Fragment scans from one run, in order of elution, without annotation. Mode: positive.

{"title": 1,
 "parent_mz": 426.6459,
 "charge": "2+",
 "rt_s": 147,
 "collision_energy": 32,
 "ions": [[72.081,7],[76.118,6],[77.640,7],[82.046,7],[83.061,7],[84.044,61],[84.081,30],[101.071,8],[110.072,100],[113.880,7],[129.103,19],[133.060,10],[136.076,34],[139.051,7],[165.055,10],[179.152,7],[182.082,13],[253.094,14],[337.153,18],[354.174,7],[354.635,15],[355.129,13],[363.639,9],[390.626,16],[391.122,21],[398.088,9],[399.626,46],[400.131,21],[405.198,7],[408.640,36],[409.142,11],[417.635,9],[420.531,20],[420.856,11],[548.281,8],[758.817,8]]}

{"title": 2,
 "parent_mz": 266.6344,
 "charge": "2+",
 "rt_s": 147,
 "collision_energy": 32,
 "ions": [[56.050,9],[70.065,41],[72.081,30],[84.044,100],[84.081,34],[102.055,21],[110.072,42],[112.087,17],[116.070,11],[129.102,19],[130.050,8],[130.086,11],[138.092,6],[147.114,11],[155.116,7],[156.078,21],[157.106,7],[183.113,61],[184.112,7],[209.055,10],[236.073,10],[248.077,9],[248.988,7],[249.095,6],[257.655,6],[258.152,22],[266.636,8],[276.629,20],[285.017,6],[285.635,8],[286.148,24],[304.165,12],[335.167,7],[367.208,15],[387.190,19],[405.203,6]]}

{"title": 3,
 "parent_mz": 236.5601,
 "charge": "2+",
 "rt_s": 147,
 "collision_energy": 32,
 "ions": [[59.267,7],[59.272,6],[62.398,4],[72.081,10],[73.047,11],[84.045,21],[91.058,6],[102.055,38],[103.651,6],[107.052,11],[110.071,28],[130.049,6],[132.988,7],[138.066,7],[164.118,14],[174.954,8],[177.000,4],[188.970,8],[190.132,6],[192.966,11],[204.965,8],[206.980,14],[207.028,8],[207.071,23],[209.138,28],[214.049,9],[222.980,26],[223.063,100],[243.044,7],[287.811,4],[298.048,21],[302.790,9]]}

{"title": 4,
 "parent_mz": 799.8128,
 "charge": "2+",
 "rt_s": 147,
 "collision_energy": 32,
 "ions": [[110.072,100],[160.126,11],[167.092,13],[276.157,22],[352.192,14],[361.071,15],[362.082,13],[470.231,19],[726.301,22],[726.786,29],[727.275,16],[769.259,23],[770.239,17],[777.814,56],[778.304,66],[778.787,17],[782.278,13],[791.293,41],[791.796,19]]}

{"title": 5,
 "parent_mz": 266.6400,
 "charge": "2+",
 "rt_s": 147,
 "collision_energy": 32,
 "ions": [[56.050,12],[70.065,34],[72.081,35],[84.044,100],[84.081,26],[102.055,25],[110.072,39],[112.087,21],[116.071,13],[129.102,16],[130.051,7],[130.086,11],[147.113,11],[156.076,25],[157.109,10],[183.113,57],[184.113,7],[209.056,12],[236.078,14],[239.151,7],[241.074,6],[248.083,6],[248.986,6],[249.095,10],[254.120,6],[257.656,7],[258.151,25],[276.628,14],[284.030,8],[285.013,7],[285.634,18],[286.149,20],[304.162,13],[367.205,20],[387.192,13],[433.206,8]]}

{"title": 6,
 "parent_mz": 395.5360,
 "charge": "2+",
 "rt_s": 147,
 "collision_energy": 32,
 "ions": [[70.029,5],[72.081,72],[84.044,53],[84.081,34],[88.040,10],[101.071,13],[102.055,19],[112.154,5],[129.102,100],[129.123,8],[134.045,16],[157.099,6],[173.058,7],[181.062,13],[193.061,5],[199.071,6],[222.123,6],[226.120,8],[227.064,14],[239.151,22],[240.135,36],[262.139,49],[284.087,13],[302.800,5],[322.644,6],[331.164,6],[337.153,29],[355.161,62],[372.188,20],[373.174,53],[383.159,10],[390.199,22],[546.286,7]]}

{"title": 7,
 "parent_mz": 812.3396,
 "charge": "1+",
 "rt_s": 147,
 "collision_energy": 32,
 "ions": [[110.071,16],[279.142,19],[306.153,9],[324.164,49],[325.147,27],[435.235,60],[453.231,9],[550.252,12],[551.223,9],[568.264,54],[679.292,21],[683.301,11],[694.913,10],[794.320,15],[812.347,100]]}

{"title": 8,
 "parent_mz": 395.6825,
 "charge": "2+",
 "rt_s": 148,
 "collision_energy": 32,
 "ions": [[56.050,5],[59.470,4],[70.028,6],[72.081,68],[84.045,54],[84.081,32],[88.039,8],[101.072,21],[102.055,20],[129.102,100],[130.106,4],[134.044,22],[157.096,6],[173.054,5],[181.060,13],[226.118,7],[227.066,13],[239.151,21],[240.135,36],[244.128,5],[245.115,5],[262.139,42],[284.085,13],[337.152,25],[355.161,64],[356.154,7],[372.188,19],[373.172,48],[374.172,5],[383.157,12],[390.196,18],[546.285,6]]}

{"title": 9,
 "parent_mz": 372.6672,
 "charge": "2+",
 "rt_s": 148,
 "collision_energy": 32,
 "ions": [[70.029,7],[70.065,100],[84.045,8],[87.056,35],[88.039,23],[102.055,11],[112.087,10],[115.088,5],[116.071,64],[129.103,7],[157.062,4],[171.076,7],[181.061,6],[185.056,6],[196.060,7],[199.070,9],[216.099,19],[216.868,4],[226.081,7],[244.094,9],[255.109,10],[271.149,4],[272.134,5],[298.605,4],[315.632,5],[326.122,12],[334.635,8],[354.659,7],[355.641,22],[356.141,7],[386.210,10],[404.187,5],[501.240,27],[553.197,6],[630.270,11],[640.267,6]]}

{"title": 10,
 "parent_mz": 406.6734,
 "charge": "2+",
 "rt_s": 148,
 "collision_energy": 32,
 "ions": [[60.045,8],[70.029,14],[72.081,27],[84.044,72],[84.081,46],[86.097,44],[87.055,24],[88.040,14],[101.071,21],[102.055,31],[106.050,20],[110.072,33],[129.102,71],[134.046,10],[136.040,9],[181.062,9],[239.155,11],[240.136,18],[262.140,16],[267.060,9],[355.161,28],[372.192,8],[373.177,8],[383.173,8],[383.444,22],[383.693,14],[393.947,11],[397.669,100],[398.171,40],[406.675,81],[417.235,9],[435.237,9],[461.246,13],[461.587,9],[568.266,9],[772.339,18]]}

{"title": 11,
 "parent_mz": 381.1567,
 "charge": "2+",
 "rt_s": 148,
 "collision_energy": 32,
 "ions": [[60.045,12],[70.028,3],[70.065,100],[71.069,4],[76.039,11],[84.045,9],[88.039,21],[110.072,5],[133.061,38],[145.061,8],[157.098,6],[163.072,24],[185.093,8],[202.085,5],[224.067,3],[226.082,7],[227.068,11],[238.083,4],[242.114,12],[244.093,29],[259.106,7],[260.127,14],[277.617,7],[282.113,3],[286.127,11],[300.126,4],[301.118,5],[321.136,4],[325.115,6],[329.143,4],[333.629,4],[363.643,6],[370.139,4],[484.181,7],[485.173,7],[502.191,14]]}

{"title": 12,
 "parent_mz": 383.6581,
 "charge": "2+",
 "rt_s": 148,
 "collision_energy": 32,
 "ions": [[69.765,1],[70.029,2],[70.065,7],[72.081,10],[84.045,8],[84.080,2],[87.055,2],[88.039,3],[102.055,3],[110.071,10],[112.087,2],[116.071,3],[129.102,3],[145.057,2],[148.061,1],[196.062,2],[199.072,2],[216.098,2],[227.066,2],[244.089,2],[255.113,2],[284.087,2],[335.133,12],[335.634,2],[355.161,4],[375.145,5],[375.650,2],[381.103,3],[383.658,100],[386.215,5],[515.223,2],[647.278,4],[744.326,5],[745.346,2]]}

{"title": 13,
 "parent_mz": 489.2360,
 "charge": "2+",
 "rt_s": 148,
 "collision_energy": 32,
 "ions": [[70.065,6],[72.081,6],[84.044,3],[84.081,5],[86.060,2],[102.055,2],[110.071,4],[112.087,4],[117.102,3],[125.071,5],[129.102,10],[143.081,3],[153.066,2],[155.081,2],[166.113,2],[171.076,3],[173.092,9],[175.119,10],[183.077,4],[201.086,3],[211.107,2],[228.135,6],[230.635,3],[240.139,3],[262.139,13],[331.221,3],[389.191,2],[432.713,4],[433.211,2],[465.227,2],[474.232,26],[474.733,8],[480.235,4],[480.729,3],[489.240,100],[760.368,2]]}

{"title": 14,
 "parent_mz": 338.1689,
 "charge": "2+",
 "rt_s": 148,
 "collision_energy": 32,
 "ions": [[70.029,9],[70.065,9],[72.081,78],[84.044,89],[84.081,41],[88.039,6],[101.071,25],[102.055,26],[110.071,8],[116.071,7],[129.068,7],[129.102,85],[130.086,34],[147.113,59],[157.097,7],[173.056,7],[181.060,27],[199.073,7],[226.119,13],[227.066,16],[239.151,13],[240.134,22],[257.162,26],[258.145,100],[258.203,8],[259.147,13],[275.169,31],[284.088,12],[320.650,14],[355.160,57],[356.167,8],[374.240,8],[383.154,13],[414.234,7],[431.256,23],[546.287,8]]}

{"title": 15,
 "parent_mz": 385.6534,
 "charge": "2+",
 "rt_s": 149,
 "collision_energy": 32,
 "ions": [[54.527,5],[63.792,6],[67.813,6],[70.065,20],[72.081,9],[84.045,16],[84.081,39],[88.039,8],[102.055,13],[110.072,26],[112.088,6],[129.102,22],[141.065,14],[159.076,10],[216.244,8],[226.593,22],[283.616,17],[284.106,26],[292.621,26],[293.127,6],[337.143,9],[368.129,7],[376.648,31],[377.141,22],[385.653,100],[395.037,7]]}

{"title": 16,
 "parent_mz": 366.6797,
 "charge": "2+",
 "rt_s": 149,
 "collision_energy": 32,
 "ions": [[69.057,6],[70.065,9],[72.081,29],[84.044,30],[84.081,15],[87.056,6],[95.533,5],[96.045,8],[101.071,17],[102.055,41],[106.857,5],[116.071,9],[124.039,19],[129.102,25],[130.086,11],[141.066,75],[142.071,6],[147.113,11],[159.076,100],[160.079,7],[187.071,50],[226.121,8],[240.135,10],[244.131,8],[257.163,14],[258.147,27],[272.129,6],[275.172,14],[320.649,6],[355.161,7],[431.259,6],[529.258,9],[546.290,63],[547.297,14]]}

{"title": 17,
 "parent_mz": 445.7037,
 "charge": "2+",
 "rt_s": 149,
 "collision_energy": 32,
 "ions": [[83.060,9],[84.044,43],[84.081,29],[101.071,10],[102.055,14],[110.071,61],[129.069,6],[129.102,36],[136.076,71],[148.060,9],[167.090,12],[178.062,8],[195.084,23],[212.103,20],[213.086,8],[230.114,7],[240.097,10],[241.079,8],[266.163,7],[276.155,20],[317.153,10],[323.185,5],[358.148,10],[363.172,22],[363.674,8],[372.672,7],[427.698,7],[428.186,9],[436.698,64],[437.192,100],[437.691,31],[445.704,17],[460.181,5],[470.233,11],[569.245,5],[633.297,8]]}

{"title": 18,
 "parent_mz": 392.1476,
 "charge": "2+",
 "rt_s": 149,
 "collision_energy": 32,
 "ions": [[70.029,15],[70.065,64],[76.040,12],[84.044,11],[84.081,10],[88.039,62],[110.071,27],[112.087,12],[115.050,11],[133.061,78],[149.024,31],[185.054,15],[195.077,25],[226.083,14],[227.067,12],[244.093,29],[254.043,17],[254.124,48],[276.593,25],[277.088,17],[281.057,17],[282.104,12],[299.067,26],[317.077,15],[334.108,25],[334.605,11],[343.114,19],[353.625,19],[374.629,21],[382.636,100],[383.134,51],[383.631,38],[483.171,12],[540.205,78],[541.202,15],[651.226,11]]}

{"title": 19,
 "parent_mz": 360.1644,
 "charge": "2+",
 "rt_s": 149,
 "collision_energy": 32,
 "ions": [[70.029,6],[70.065,5],[72.081,12],[84.045,7],[84.080,17],[87.055,9],[88.039,16],[110.071,100],[112.088,4],[116.128,5],[129.102,10],[149.367,5],[164.119,8],[164.148,5],[209.139,19],[237.134,11],[258.150,7],[294.816,5],[302.353,5],[327.151,8],[334.149,9],[351.164,6],[352.159,6],[355.171,5],[355.417,8],[355.660,7],[392.699,9],[398.872,5]]}

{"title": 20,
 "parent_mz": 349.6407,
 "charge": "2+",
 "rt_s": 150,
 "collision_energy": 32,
 "ions": [[70.065,10],[74.060,28],[84.045,39],[84.081,15],[88.039,25],[96.046,7],[101.071,8],[102.055,9],[110.072,100],[114.054,13],[120.066,20],[136.040,25],[140.034,31],[158.045,13],[159.077,19],[165.642,7],[176.082,14],[203.062,22],[209.056,9],[220.120,16],[221.105,26],[239.113,18],[248.116,14],[249.098,34],[257.124,16],[282.833,8],[288.609,13],[297.118,13],[302.776,12],[332.127,15],[332.622,10],[341.124,16],[341.626,9],[367.167,12],[368.157,26],[377.153,8]]}

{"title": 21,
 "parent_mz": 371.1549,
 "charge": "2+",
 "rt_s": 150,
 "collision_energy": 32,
 "ions": [[52.208,3],[84.045,12],[84.081,29],[102.055,16],[110.072,12],[129.069,4],[129.103,100],[129.125,6],[129.651,4],[130.106,5],[140.070,4],[198.123,7],[199.072,4],[209.091,6],[213.043,5],[216.134,26],[291.171,6],[324.126,5],[371.158,77],[378.200,7],[719.324,22],[720.298,5]]}

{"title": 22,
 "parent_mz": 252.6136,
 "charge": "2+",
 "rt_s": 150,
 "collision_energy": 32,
 "ions": [[75.055,12],[84.044,30],[110.072,94],[131.053,9],[136.076,99],[156.077,7],[165.055,18],[166.060,11],[175.120,10],[176.082,31],[182.081,22],[199.095,14],[204.077,11],[206.093,19],[211.097,8],[215.590,40],[216.090,8],[220.123,10],[221.103,97],[221.588,8],[222.107,10],[235.587,95],[236.088,23],[244.101,26],[248.115,10],[249.098,100],[250.101,9],[261.098,25],[267.111,7],[286.151,20],[288.109,7],[289.092,24],[306.120,8],[319.137,19],[430.172,55],[431.174,12]]}

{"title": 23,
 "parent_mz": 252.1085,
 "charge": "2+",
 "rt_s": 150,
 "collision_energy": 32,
 "ions": [[75.055,13],[84.044,22],[110.072,81],[119.050,6],[131.053,9],[136.076,98],[150.067,6],[165.055,18],[166.062,8],[169.061,6],[175.120,7],[176.082,27],[182.081,19],[199.095,11],[204.078,9],[206.093,16],[211.096,8],[215.590,33],[220.120,10],[221.103,94],[221.590,6],[225.093,5],[235.587,97],[244.101,24],[248.115,9],[249.098,100],[261.099,21],[267.106,7],[286.150,15],[288.106,7],[289.093,20],[301.132,5],[306.119,7],[319.141,19],[429.185,5],[430.173,54]]}

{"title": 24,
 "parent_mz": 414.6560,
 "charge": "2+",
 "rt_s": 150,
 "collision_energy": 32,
 "ions": [[60.045,18],[64.418,9],[82.462,8],[84.044,29],[84.081,35],[101.771,8],[102.055,25],[110.071,48],[129.102,23],[130.049,9],[170.566,10],[226.102,33],[247.109,12],[260.615,13],[283.618,43],[284.108,14],[292.622,33],[330.625,11],[339.133,35],[339.630,23],[348.136,55],[348.637,17],[350.134,36],[357.146,18],[396.644,34],[397.138,13],[405.649,84],[406.148,22],[414.656,100]]}

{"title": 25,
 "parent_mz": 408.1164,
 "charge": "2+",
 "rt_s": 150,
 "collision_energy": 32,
 "ions": [[57.010,14],[60.045,17],[70.029,25],[70.065,22],[71.665,18],[84.045,100],[84.081,68],[86.097,68],[87.056,33],[88.039,53],[93.347,17],[104.399,17],[106.051,19],[110.072,70],[120.081,18],[129.103,69],[129.637,17],[133.061,26],[181.062,17],[383.941,31],[398.696,23],[399.116,20],[399.611,23],[408.115,20],[417.897,28],[420.893,20]]}

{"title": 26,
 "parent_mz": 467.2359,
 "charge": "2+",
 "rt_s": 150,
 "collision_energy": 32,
 "ions": [[83.060,4],[84.044,4],[110.071,100],[111.074,2],[138.063,2],[155.093,8],[156.077,27],[221.103,3],[249.098,7],[266.124,5],[381.171,3],[390.197,3],[398.707,13],[399.212,4],[458.721,5],[467.237,89],[531.287,4],[659.364,4],[668.348,6],[778.383,5],[796.401,5]]}

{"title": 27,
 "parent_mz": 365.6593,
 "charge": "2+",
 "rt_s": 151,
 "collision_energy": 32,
 "ions": [[70.029,26],[70.065,100],[84.045,37],[84.081,10],[85.048,6],[87.055,52],[88.039,21],[98.024,8],[102.055,7],[110.072,15],[112.087,9],[116.071,68],[129.102,7],[138.055,11],[167.045,8],[168.031,6],[184.072,8],[185.055,20],[195.082,6],[196.060,8],[255.108,7],[272.138,10],[300.115,6],[327.632,6],[340.122,6],[348.133,8],[348.636,6],[386.209,15],[387.163,6],[425.196,8],[501.242,33],[502.239,6],[581.204,7],[598.223,8],[615.259,6],[616.253,9]]}

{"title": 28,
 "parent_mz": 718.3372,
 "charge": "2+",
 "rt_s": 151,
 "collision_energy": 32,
 "ions": [[104.851,5],[110.072,44],[129.103,7],[164.120,8],[209.141,27],[237.135,13],[709.356,7],[718.342,100],[784.399,8],[1199.509,10]]}

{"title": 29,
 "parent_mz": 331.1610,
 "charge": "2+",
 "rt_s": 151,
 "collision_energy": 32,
 "ions": [[55.054,6],[70.029,40],[70.036,5],[72.081,89],[74.024,9],[83.060,6],[84.044,12],[84.081,28],[88.039,16],[98.983,5],[101.071,11],[102.056,5],[110.071,17],[127.051,10],[129.102,100],[134.045,14],[145.061,23],[157.098,8],[173.056,24],[226.118,39],[228.135,6],[239.150,17],[240.134,31],[244.131,12],[262.139,24],[272.124,6],[331.162,9],[355.172,6],[364.148,5],[372.190,23],[373.174,40],[390.203,16],[402.488,5],[408.493,6],[489.279,6],[546.295,7]]}

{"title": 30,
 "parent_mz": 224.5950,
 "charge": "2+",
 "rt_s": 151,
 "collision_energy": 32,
 "ions": [[56.050,2],[56.507,2],[56.513,2],[84.045,36],[110.071,28],[130.050,20],[130.555,11],[131.055,2],[136.075,7],[147.043,3],[151.561,19],[152.061,3],[156.047,2],[156.077,61],[157.079,4],[193.079,6],[202.086,31],[203.089,3],[207.032,16],[208.033,21],[209.032,12],[210.012,7],[211.000,3],[216.081,18],[216.581,4],[221.104,2],[227.041,100],[228.022,15],[229.006,12],[301.128,6],[302.115,3],[319.142,7]]}

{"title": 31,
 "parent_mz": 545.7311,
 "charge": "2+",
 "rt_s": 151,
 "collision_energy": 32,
 "ions": [[84.045,10],[84.081,19],[101.071,4],[102.055,3],[110.071,39],[129.102,23],[167.092,7],[178.062,3],[181.061,3],[195.088,12],[221.103,4],[227.067,7],[244.092,10],[259.130,3],[266.164,4],[276.155,10],[288.145,3],[314.135,4],[323.183,3],[350.665,3],[355.125,6],[423.697,4],[424.189,4],[432.702,5],[433.205,3],[470.237,4],[472.205,17],[472.707,7],[481.213,4],[536.729,9],[537.226,6],[545.732,100],[607.295,3],[621.225,4],[787.313,2],[815.294,3]]}

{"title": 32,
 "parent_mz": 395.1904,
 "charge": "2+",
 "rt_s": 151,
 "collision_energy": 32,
 "ions": [[70.029,7],[72.081,59],[84.045,51],[84.081,33],[88.039,9],[101.071,15],[102.055,20],[110.072,6],[120.081,18],[129.068,5],[129.102,100],[134.044,22],[157.099,6],[173.055,5],[181.060,21],[199.072,5],[209.055,5],[222.125,8],[226.119,10],[227.068,9],[239.149,19],[240.134,41],[244.130,6],[262.139,46],[284.085,9],[319.145,4],[331.162,4],[337.149,31],[355.161,74],[372.187,19],[373.171,57],[383.155,14],[390.198,26],[400.182,7],[489.268,5],[546.290,10]]}

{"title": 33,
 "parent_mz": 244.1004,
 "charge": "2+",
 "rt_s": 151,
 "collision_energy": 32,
 "ions": [[84.045,13],[102.055,7],[105.110,5],[110.072,47],[119.049,10],[123.044,5],[131.053,14],[136.076,100],[137.078,7],[145.050,6],[150.066,10],[165.054,15],[166.060,7],[176.081,32],[182.082,17],[204.077,8],[215.590,22],[216.090,8],[221.066,13],[221.106,78],[221.589,6],[222.104,9],[226.068,41],[229.928,5],[235.588,72],[236.090,14],[249.040,5],[249.098,86],[250.100,9],[261.098,34],[262.099,5],[267.107,6],[289.092,28],[306.125,5],[430.172,25],[431.167,4]]}

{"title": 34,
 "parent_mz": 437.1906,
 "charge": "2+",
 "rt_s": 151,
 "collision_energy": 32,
 "ions": [[72.080,7],[83.060,3],[84.044,33],[84.081,19],[102.055,13],[106.050,6],[110.072,39],[116.071,3],[129.068,4],[129.102,28],[130.050,6],[136.076,70],[137.079,4],[148.061,7],[167.092,10],[178.061,5],[195.086,19],[212.104,7],[213.088,6],[240.097,4],[241.084,6],[259.126,4],[266.163,4],[276.154,13],[317.151,13],[317.657,4],[323.182,4],[358.147,4],[363.170,4],[372.671,8],[428.190,7],[437.191,100],[453.186,3],[470.234,9],[486.234,3],[633.308,4]]}

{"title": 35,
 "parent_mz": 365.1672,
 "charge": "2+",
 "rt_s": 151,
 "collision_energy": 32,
 "ions": [[70.029,17],[70.065,39],[84.044,100],[84.081,25],[85.048,10],[87.056,20],[88.039,12],[102.055,13],[110.072,47],[111.074,6],[116.070,24],[129.102,21],[130.049,6],[139.050,6],[148.061,10],[167.093,11],[178.060,5],[181.061,12],[195.088,18],[209.055,6],[227.068,14],[244.092,11],[276.157,7],[283.463,8],[283.800,6],[348.138,5],[350.663,7],[351.163,12],[352.810,7],[358.812,14],[359.668,7],[360.168,11],[369.173,7],[424.192,9],[424.691,28],[501.239,16]]}

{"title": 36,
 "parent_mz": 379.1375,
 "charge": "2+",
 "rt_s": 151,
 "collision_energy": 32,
 "ions": [[57.128,5],[60.045,17],[72.081,16],[84.044,26],[84.081,22],[88.039,19],[102.055,7],[110.071,100],[111.074,13],[121.970,5],[129.102,22],[149.862,6],[164.117,6],[209.140,16],[237.135,10],[253.096,8],[298.604,15],[302.799,8],[320.612,7],[325.152,10],[326.615,6],[335.620,19],[341.464,6],[352.977,6],[353.163,7],[355.127,9],[357.121,15],[364.131,14],[370.132,30],[370.630,8],[374.178,10]]}

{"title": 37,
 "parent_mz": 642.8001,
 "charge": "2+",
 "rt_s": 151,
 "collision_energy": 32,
 "ions": [[110.072,12],[115.087,2],[129.102,2],[147.115,2],[159.076,3],[169.098,3],[186.087,2],[187.072,3],[187.108,4],[215.103,9],[253.094,4],[333.084,2],[385.700,5],[390.218,5],[443.215,2],[471.707,3],[500.236,2],[505.241,2],[518.312,6],[527.242,2],[529.227,2],[535.754,11],[536.255,4],[578.756,5],[579.247,2],[593.263,5],[633.329,5],[633.792,7],[634.303,9],[634.792,2],[642.801,100],[767.299,3],[770.390,7],[785.161,2],[885.420,3],[999.453,2]]}

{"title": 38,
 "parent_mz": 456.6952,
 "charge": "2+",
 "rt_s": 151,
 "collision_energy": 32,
 "ions": [[84.045,26],[84.081,22],[101.074,18],[110.071,91],[121.714,20],[143.235,20],[188.674,21],[269.190,19],[447.690,79],[448.185,83],[448.681,31],[456.696,100]]}

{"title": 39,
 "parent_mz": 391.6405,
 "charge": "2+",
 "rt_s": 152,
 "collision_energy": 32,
 "ions": [[70.065,15],[71.086,8],[84.044,11],[84.081,13],[86.097,8],[87.056,6],[88.040,13],[88.083,6],[110.072,25],[129.102,15],[130.104,7],[133.060,10],[135.105,6],[149.023,100],[150.026,7],[167.035,10],[229.708,6],[254.125,12],[376.196,6],[382.636,22],[383.136,11],[391.638,20],[540.201,17]]}

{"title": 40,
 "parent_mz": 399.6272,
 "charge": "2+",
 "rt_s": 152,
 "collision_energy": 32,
 "ions": [[56.050,19],[70.065,25],[72.081,11],[74.060,22],[84.044,61],[84.081,27],[87.054,9],[88.039,11],[101.071,13],[102.055,19],[110.071,100],[129.102,13],[147.076,18],[148.757,10],[152.071,9],[156.077,23],[183.113,13],[390.685,21],[395.675,14],[546.077,10]]}

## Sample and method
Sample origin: Homo sapiens
Instrument: Thermo Q Exactive HF-X Orbitrap
Sample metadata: material: seminal plasma; birth outcome: Not-live birth; clinical group: normal semen quality; seminal quality: NSQ; chromatography: Reversed phase; Acquity UPLC HSS T3 C18 (100 x 2.1mm, 1.8um)
Title: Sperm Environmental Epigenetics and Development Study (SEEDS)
